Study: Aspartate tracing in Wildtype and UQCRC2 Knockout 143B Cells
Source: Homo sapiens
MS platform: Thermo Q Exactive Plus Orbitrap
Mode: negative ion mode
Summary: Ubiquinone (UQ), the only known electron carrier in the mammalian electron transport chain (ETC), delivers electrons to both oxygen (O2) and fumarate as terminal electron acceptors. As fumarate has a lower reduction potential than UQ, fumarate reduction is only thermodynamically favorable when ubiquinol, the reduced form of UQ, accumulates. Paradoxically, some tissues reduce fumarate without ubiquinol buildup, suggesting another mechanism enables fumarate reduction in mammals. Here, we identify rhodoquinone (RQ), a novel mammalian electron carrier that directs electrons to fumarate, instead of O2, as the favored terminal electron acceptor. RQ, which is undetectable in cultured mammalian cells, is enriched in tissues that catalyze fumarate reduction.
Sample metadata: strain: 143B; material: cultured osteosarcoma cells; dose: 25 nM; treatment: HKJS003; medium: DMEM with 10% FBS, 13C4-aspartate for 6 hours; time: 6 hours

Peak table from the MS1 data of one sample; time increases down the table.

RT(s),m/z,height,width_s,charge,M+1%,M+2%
418,421.078,1.2e5,19,1,21,-
418,406.107,4.2e4,16,1,15,-
418,599.133,4.1e4,13,-,-,-
419,598.134,5.7e4,12,-,-,-
419,152.001,5.4e4,16,-,-,-
419,595.214,5.1e4,15,-,-,-
419,146.965,4.5e4,58,-,-,-
419,83.049,3.9e4,55,-,-,-
419,196.027,3.7e4,12,-,-,-
419,181.062,3.6e4,14,-,-,-
419,105.033,3.3e4,113,-,-,-
419,150.055,3.3e4,15,-,-,-
419,313.931,3.1e4,60,-,-,-
419,242.176,2.9e4,4,-,-,-
419,503.081,2.9e4,16,-,-,-
419,111.080,2.4e4,13,-,-,-
420,336.898,5.6e4,22,1,32,-
421,130.094,1.7e5,74,-,-,-
421,119.049,1.5e5,17,-,-,-
421,259.129,9.0e4,14,-,-,-
421,586.179,6.7e4,12,1,36,-
421,273.076,6.0e4,19,-,-,-
421,432.008,4.0e4,13,1,11,-
421,361.140,3.3e4,8,-,-,-
421,123.080,3.3e4,36,-,-,-
421,238.025,2.8e4,19,-,-,-
421,600.130,2.7e4,13,1,34,-
421,186.084,2.5e4,7,-,-,-
421,210.931,2.5e4,6,-,-,-
421,315.999,2.3e4,20,-,-,-
421,594.211,1.7e5,16,-,-,-
421,265.044,1.6e5,16,-,-,-
421,491.988,3.0e4,14,-,-,-
421,225.054,3.0e4,20,-,-,-
421,228.098,2.4e4,10,-,-,-
421,620.117,2.4e4,14,1,58,-
422,194.905,2.3e5,97,-,-,-
422,405.104,2.1e5,17,-,-,-
422,163.039,1.7e5,16,-,-,-
422,232.924,1.4e5,25,-,-,-
422,218.022,1.3e5,25,-,-,-
422,564.183,9.7e4,12,1,41,-
422,417.060,8.4e4,16,-,-,-
422,174.946,5.4e4,29,-,-,-
422,149.044,3.8e4,13,-,-,-
422,216.098,3.8e4,13,-,-,-
422,144.065,3.6e4,73,-,-,-
422,215.092,3.5e4,23,-,-,-
422,419.055,3.3e4,17,-,-,-
422,242.103,3.2e4,17,-,-,-
422,211.169,3.0e4,48,-,-,-
422,413.998,3.0e4,16,-,-,-
422,602.153,3.0e4,13,-,-,-
422,201.149,2.4e4,12,-,-,-
422,393.149,4.7e4,16,1,17,-
424,140.070,1.1e5,70,-,-,-
424,125.899,5.7e4,6,-,-,-
424,105.018,4.7e4,22,-,-,-
424,196.064,3.7e4,16,-,-,-
424,191.019,3.5e4,17,-,-,-
424,272.883,3.5e4,32,-,-,-
424,164.115,3.5e4,60,-,-,-
424,245.043,3.3e4,11,-,-,-
424,175.071,3.3e4,19,-,-,-
424,197.154,3.3e4,54,-,-,-
424,215.055,2.9e4,13,-,-,-
424,233.923,2.5e4,19,-,-,-
424,423.102,3.0e4,22,-,-,-
425,151.060,9.2e4,16,-,-,-
425,203.051,6.7e4,23,-,-,-
425,105.934,6.2e4,167,-,-,-
425,602.242,3.3e4,20,-,-,-
425,156.943,2.9e4,23,-,-,-
425,122.043,2.6e4,9,-,-,-
425,152.071,2.5e4,15,-,-,-
425,260.039,4.8e4,26,-,-,-
425,369.098,3.5e4,12,1,15,-
427,406.902,7.1e4,23,-,-,-
427,157.115,5.7e4,7,-,-,-
427,82.040,3.4e4,7,-,-,-
427,222.043,3.3e4,15,-,-,-
427,253.996,3.1e4,19,-,-,-
427,329.124,3.0e4,19,-,-,-
427,341.171,2.6e4,10,-,-,-
427,348.087,2.3e4,13,-,-,-
428,246.109,9.4e4,24,1,15,-
428,91.029,8.9e4,7,-,-,-
428,148.050,8.0e4,6,-,-,-
428,134.035,7.6e4,6,-,-,-
428,92.024,6.2e4,9,-,-,-
428,118.040,5.9e4,7,-,-,-
428,107.043,5.1e4,4,-,-,-
428,133.051,4.1e4,7,-,-,-
428,156.102,3.4e4,17,-,-,-
428,125.034,2.8e4,7,-,-,-
428,156.110,2.5e4,6,-,-,-
428,140.034,2.5e4,7,-,-,-
429,121.051,5.7e4,7,-,-,-
429,125.898,4.3e4,6,-,-,-
431,108.020,4.0e4,12,-,-,-
431,205.082,2.9e4,23,-,-,-
431,122.060,2.8e4,10,-,-,-
431,319.968,2.3e4,23,-,-,-
431,72.008,2.3e4,13,-,-,-
431,326.011,2.4e4,16,-,-,-
432,128.009,6.8e4,15,-,-,-
432,105.033,3.3e4,13,-,-,-
432,114.934,2.6e4,7,-,-,-
432,141.018,2.5e4,6,-,-,-
434,196.073,5.0e4,12,-,-,-
434,130.058,2.6e4,13,-,-,-
435,94.036,2.1e5,28,-,-,-
435,173.092,1.6e5,15,-,-,-
435,239.871,2.7e4,17,-,-,-
435,204.912,2.5e4,26,-,-,-
437,127.050,2.7e4,7,-,-,-
437,214.188,2.4e4,13,-,-,-
437,79.956,2.3e4,20,-,-,-
437,302.021,2.3e4,7,-,-,-
437,93.030,2.3e4,10,-,-,-
438,162.039,4.9e4,17,-,-,-
438,125.899,4.2e4,7,-,-,-
438,165.054,3.2e4,32,-,-,-
438,189.076,3.1e4,6,-,-,-
438,132.029,2.5e4,13,-,-,-
438,149.059,2.4e4,16,-,-,-
440,108.020,4.0e4,6,-,-,-
440,184.097,3.2e4,36,-,-,-
440,153.054,2.9e4,6,-,-,-
440,126.055,2.8e4,28,-,-,-
440,94.992,2.7e4,39,-,-,-
440,228.931,2.3e4,13,-,-,-
441,111.019,1.3e5,10,-,-,-
441,171.076,6.1e4,16,-,-,-
441,214.070,5.7e4,42,-,-,-
441,233.077,4.7e4,10,-,-,-
441,156.138,3.4e4,31,-,-,-
441,201.149,2.9e4,22,-,-,-
441,400.129,2.8e4,16,-,-,-
441,115.002,2.5e4,7,-,-,-
441,215.055,2.5e4,10,-,-,-
443,164.037,2.0e5,13,-,-,-
443,245.114,6.3e4,14,-,-,-
443,200.173,4.0e4,83,-,-,-
443,93.000,3.2e4,48,-,-,-
443,107.933,2.9e4,32,-,-,-
443,142.094,2.7e4,7,-,-,-
443,186.084,2.3e4,19,-,-,-
444,99.007,3.9e4,187,-,-,-
444,290.088,3.6e4,16,-,-,-
444,114.935,3.3e4,10,-,-,-
444,344.101,3.3e4,10,-,-,-
444,195.138,2.9e4,19,-,-,-
444,120.044,2.6e4,47,-,-,-
444,241.094,2.3e4,10,-,-,-
445,111.019,2.0e5,15,-,-,-
445,91.029,1.8e5,6,-,-,-
445,92.024,1.4e5,6,-,-,-
445,131.034,1.4e5,9,-,-,-
445,157.050,1.3e5,6,-,-,-
445,163.061,1.2e5,6,-,-,-
445,95.024,7.9e4,6,-,-,-
445,81.044,7.3e4,6,-,-,-
445,189.077,6.9e4,6,-,-,-
445,108.019,6.6e4,6,-,-,-
445,187.060,5.7e4,68,-,-,-
445,125.898,4.9e4,9,-,-,-
445,173.045,4.5e4,16,-,-,-
445,99.019,4.3e4,7,-,-,-
445,225.089,3.6e4,6,-,-,-
445,288.055,3.2e4,13,-,-,-
445,113.034,3.0e4,9,-,-,-
445,183.065,2.8e4,26,-,-,-
445,349.161,2.6e4,17,-,-,-
445,112.050,2.5e4,22,-,-,-
445,90.026,2.4e4,25,-,-,-
445,224.093,2.3e4,6,-,-,-
447,361.007,9.9e4,20,-,-,-
447,74.992,9.5e4,49,-,-,-
447,366.108,8.0e4,13,-,-,-
447,153.016,4.4e4,16,-,-,-
447,360.010,2.9e4,20,-,-,-
447,128.070,2.5e4,20,-,-,-
447,283.029,8.9e4,19,-,-,-
447,322.082,4.4e4,12,-,-,-
447,239.003,3.9e4,19,-,-,-
447,291.065,2.8e4,15,-,-,-
448,323.079,1.5e5,13,1,17,2
448,242.051,9.5e4,19,-,-,-
448,377.141,3.9e4,36,-,-,-
448,201.087,2.9e4,7,-,-,-
448,307.040,2.6e4,17,-,-,-
448,127.050,2.4e4,25,-,-,-
449,287.052,1.7e5,16,-,-,-
450,113.023,1.7e5,22,-,-,-
450,179.055,1.3e5,25,-,-,-
450,71.012,9.9e4,26,-,-,-
450,143.034,6.9e4,31,-,-,-
450,355.097,3.2e4,36,-,-,-
450,93.000,2.9e4,23,-,-,-
450,282.033,2.6e4,19,-,-,-
450,315.093,2.4e4,10,-,-,-
450,283.247,2.3e4,48,-,-,-
450,208.934,2.3e4,9,-,-,-
451,78.958,1.3e5,122,-,-,-
451,267.025,6.7e4,12,-,-,-
451,157.115,6.3e4,13,-,-,-
451,117.927,4.6e4,51,-,-,-
451,108.020,4.2e4,9,-,-,-
451,91.039,3.2e4,42,-,-,-
451,152.995,2.9e4,16,-,-,-
451,187.106,2.9e4,6,-,-,-
451,111.007,2.9e4,7,-,-,-
451,289.007,2.5e4,12,-,-,-
451,105.054,2.5e4,6,-,-,-
451,139.039,2.5e4,6,-,-,-
451,95.012,2.3e4,10,-,-,-
453,198.953,3.8e4,26,-,-,-
453,79.956,2.7e4,12,-,-,-
454,99.019,3.9e4,20,-,-,-
454,105.033,2.7e4,23,-,-,-
456,107.035,2.3e5,16,-,-,-
456,206.046,8.3e4,39,-,-,-
456,120.055,6.3e4,17,-,-,-
456,130.040,5.7e4,16,-,-,-
456,165.091,2.8e4,13,-,-,-
456,173.045,2.7e4,12,-,-,-
456,130.058,2.3e4,15,-,-,-
457,211.000,1.0e5,13,-,-,-
457,253.092,6.9e4,16,1,19,20
457,167.020,5.4e4,13,-,-,-
457,162.959,4.3e4,32,-,-,-
457,168.910,3.7e4,38,-,-,-
457,126.091,3.7e4,39,-,-,-
457,201.076,3.3e4,25,-,-,-
457,99.080,2.6e4,12,-,-,-
459,369.120,9.3e4,9,-,-,-
459,306.048,4.2e4,20,-,-,-
459,195.905,3.2e4,19,-,-,-
459,286.013,2.7e4,34,-,-,-
459,103.997,2.4e4,15,-,-,-
459,368.124,2.3e4,10,-,-,-
460,90.932,1.0e5,44,-,-,-
460,194.939,4.7e4,38,-,-,-
460,252.066,4.3e4,23,-,-,-
460,268.071,4.0e4,35,-,-,-
460,134.959,3.8e4,36,-,-,-
460,127.896,2.8e4,9,-,-,-
460,99.924,2.7e4,6,-,-,-
460,140.034,2.4e4,7,-,-,-
460,246.929,2.3e4,10,-,-,-
461,203.053,1.5e5,10,-,-,-
461,125.899,5.9e4,17,-,-,-
461,221.051,4.8e4,10,-,-,-
461,243.046,4.0e4,10,-,-,-
461,118.040,3.8e4,6,-,-,-
461,328.925,3.2e4,49,-,-,-
461,156.102,3.0e4,20,-,-,-
461,132.983,2.9e4,13,-,-,-
461,149.059,2.9e4,9,-,-,-
461,156.138,2.7e4,23,-,-,-
461,320.092,2.5e4,13,-,-,-
461,312.011,2.3e4,35,-,-,-
463,157.116,6.2e4,9,-,-,-
463,140.964,5.1e4,38,-,-,-
463,157.131,4.3e4,7,-,-,-
463,91.930,2.9e4,15,-,-,-
463,392.159,2.3e4,10,1,19,-
463,243.033,2.8e4,10,-,-,-
464,108.020,3.8e4,6,-,-,-
464,233.924,2.8e4,7,-,-,-
464,156.110,2.6e4,9,-,-,-
465,255.822,9.1e4,5,-,-,-
465,257.819,7.5e4,6,-,-,-
466,286.912,8.6e4,10,-,-,-
466,168.835,4.8e4,13,-,-,-
466,239.030,3.4e4,6,-,-,-
466,152.070,3.3e4,22,-,-,-
466,127.039,3.3e4,25,-,-,-
466,259.816,3.3e4,6,-,-,-
466,138.055,3.0e4,6,-,-,-
466,153.054,2.9e4,25,-,-,-
466,224.012,5.9e4,6,-,-,-
467,169.833,1.9e5,10,-,-,-
467,210.931,1.6e5,12,-,-,-
467,167.836,1.6e5,10,-,-,-
467,171.830,1.1e5,10,-,-,-
467,172.829,4.6e4,12,-,-,-
467,363.022,4.4e4,17,1,18,-
467,209.933,3.9e4,12,-,-,-
467,127.014,3.9e4,42,-,-,-
467,288.909,3.8e4,9,-,-,-
467,155.864,3.5e4,9,-,-,-
467,194.058,3.2e4,10,-,-,-
467,169.133,2.7e4,6,-,-,-
467,192.987,2.6e4,9,-,-,-
468,328.058,2.8e4,32,-,-,-
469,78.957,2.2e5,4,-,-,-
469,202.071,1.5e5,10,-,-,-
469,232.924,1.2e5,13,-,-,-
469,371.136,1.2e5,13,1,16,-
469,170.832,8.4e4,12,-,-,-
469,201.801,7.0e4,9,-,-,-
469,228.964,3.5e4,6,-,-,-
469,370.140,3.2e4,15,-,-,-
469,285.045,1.4e5,7,1,8,4
469,348.087,5.7e4,10,1,16,-
469,284.049,4.4e4,7,-,-,-
470,153.867,4.6e4,16,-,-,-
470,91.039,3.1e4,13,-,-,-
470,561.118,2.7e4,10,-,-,-
470,229.071,2.4e4,16,-,-,-
470,417.108,2.3e4,7,-,-,-
470,179.070,2.3e4,15,-,-,-
470,312.908,3.4e4,7,1,26,46
472,326.064,6.9e4,9,-,-,-
472,157.129,5.0e4,6,-,-,-
472,503.159,4.3e4,23,-,-,-
472,83.049,3.2e4,25,-,-,-
472,273.120,1.8e5,20,1,12,-
472,246.921,8.9e4,11,-,-,-
472,417.179,7.1e4,31,1,27,35
472,369.120,5.4e4,10,-,-,-
473,145.050,1.4e5,11,-,-,-
473,245.114,1.3e5,10,-,-,-
473,354.072,9.0e4,22,-,-,-
473,232.093,6.7e4,12,-,-,-
473,248.918,6.6e4,13,-,-,-
473,202.082,6.6e4,10,-,-,-
473,308.115,5.1e4,7,-,-,-
473,189.076,4.9e4,30,-,-,-
473,131.045,4.7e4,20,-,-,-
473,364.118,4.1e4,13,-,-,-
473,210.944,3.9e4,7,-,-,-
473,114.029,3.7e4,14,-,-,-
473,217.118,3.7e4,10,-,-,-
473,329.124,3.2e4,47,-,-,-
473,610.134,2.4e4,19,-,-,-
473,428.214,1.1e5,12,1,19,-
473,352.027,3.5e4,24,-,-,-
473,667.089,2.8e4,10,-,-,-
473,245.077,2.5e4,10,-,-,-
473,665.091,2.3e4,20,-,-,-
475,664.117,2.0e5,16,-,-,-
475,607.133,1.3e5,19,-,-,-
475,176.008,7.9e4,23,-,-,-
475,239.077,7.7e4,14,-,-,-
475,280.103,6.7e4,10,-,-,-
475,164.835,6.5e4,13,-,-,-
475,161.055,5.6e4,13,-,-,-
475,149.044,4.5e4,20,-,-,-
475,331.071,3.6e4,16,-,-,-
475,188.067,2.6e4,6,-,-,-
475,760.262,2.6e4,6,-,-,-
475,108.020,2.6e4,11,-,-,-
475,160.060,2.4e4,6,-,-,-
475,309.102,2.0e5,13,-,-,-
476,176.055,1.4e5,16,-,-,-
476,288.120,1.1e5,13,-,-,-
476,158.044,9.2e4,11,-,-,-
476,170.045,6.6e4,13,-,-,-
476,328.168,6.5e4,28,-,-,-
476,175.071,6.4e4,13,-,-,-
476,332.998,5.4e4,15,-,-,-
476,276.057,4.6e4,16,-,-,-
476,213.072,4.4e4,13,-,-,-
476,167.010,3.7e4,10,-,-,-
476,347.102,3.1e4,29,-,-,-
476,242.102,2.8e4,10,-,-,-
476,277.050,1.1e5,19,1,8,-
476,295.055,4.3e4,19,-,-,-
477,226.048,2.3e5,13,-,-,-
477,152.995,2.2e5,16,-,-,-
477,302.100,1.2e5,13,-,-,-
477,245.094,9.2e4,10,-,-,-
477,428.108,5.8e4,11,-,-,-
477,125.000,5.5e4,14,-,-,-
477,864.236,4.4e4,14,-,-,-
477,552.175,3.8e4,14,-,-,-
477,268.076,3.4e4,13,-,-,-
477,310.103,3.2e4,13,-,-,-
477,147.029,3.2e4,6,-,-,-
477,259.104,2.8e4,19,-,-,-
477,330.165,2.7e4,27,-,-,-
477,137.096,2.5e4,6,-,-,-
477,396.045,2.3e4,19,-,-,-
478,249.109,1.7e5,13,-,-,-
478,306.099,9.8e4,16,-,-,-
478,375.153,8.6e4,10,-,-,-
478,665.120,5.4e4,14,-,-,-
478,623.106,3.0e4,19,-,-,-
479,806.278,1.9e5,14,1,33,-
479,130.061,5.2e4,6,-,-,-
479,215.055,4.3e4,14,-,-,-
479,118.055,3.3e4,7,-,-,-
479,866.234,3.1e4,13,-,-,-
479,241.071,2.6e4,13,-,-,-
479,550.178,9.6e4,15,-,-,-
479,296.073,2.8e4,13,-,-,-
480,194.048,6.7e4,14,-,-,-
